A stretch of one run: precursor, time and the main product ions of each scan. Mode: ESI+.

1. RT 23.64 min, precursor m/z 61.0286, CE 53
61.0401 100
61.0845 1

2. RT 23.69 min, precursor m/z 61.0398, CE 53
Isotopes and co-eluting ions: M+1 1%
61.0401 100

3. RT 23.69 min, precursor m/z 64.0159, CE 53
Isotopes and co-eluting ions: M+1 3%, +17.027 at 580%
50.0049 70
60.0860 76
60.1163 100

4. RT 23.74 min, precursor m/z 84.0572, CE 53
53.0028 25
56.0499 100

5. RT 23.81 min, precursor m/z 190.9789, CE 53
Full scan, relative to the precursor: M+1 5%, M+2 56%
57.2433 36
57.5110 35
69.5156 34
75.0032 36
75.2522 33
76.7919 39
87.4898 39
95.3258 41
105.8142 42
105.9632 100
122.2281 38
144.2211 40

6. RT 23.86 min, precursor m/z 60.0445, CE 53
60.0448 22
60.0561 100
60.0812 21

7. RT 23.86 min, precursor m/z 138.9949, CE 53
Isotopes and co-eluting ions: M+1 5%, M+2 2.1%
66.0553 75
73.0758 70
77.9254 100
79.1009 100
81.0519 82
93.8562 84

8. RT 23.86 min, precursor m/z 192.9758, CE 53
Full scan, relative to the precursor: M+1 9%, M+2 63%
51.6515 69
57.3725 64
70.4541 67
77.9226 83
88.5443 75
107.9600 100

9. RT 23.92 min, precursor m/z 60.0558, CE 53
60.0448 23
60.0561 100
60.0812 24

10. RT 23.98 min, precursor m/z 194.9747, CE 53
71.9402 46
89.0600 100
91.9510 47
103.9461 34
109.9590 66
128.8467 31
174.2086 42
184.9452 29

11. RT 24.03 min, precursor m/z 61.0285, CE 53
58.9421 100

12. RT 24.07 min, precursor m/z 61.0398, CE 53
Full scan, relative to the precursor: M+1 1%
61.0401 100
61.0846 1

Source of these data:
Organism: Rattus norvegicus
Acquired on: Thermo Q Exactive Orbitrap
Dose: 15 mg/kg/day
Health: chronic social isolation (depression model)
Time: 3 weeks treatment
Material: serum
Treatment: fluoxetine
This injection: group: Chronic social isolation
Study: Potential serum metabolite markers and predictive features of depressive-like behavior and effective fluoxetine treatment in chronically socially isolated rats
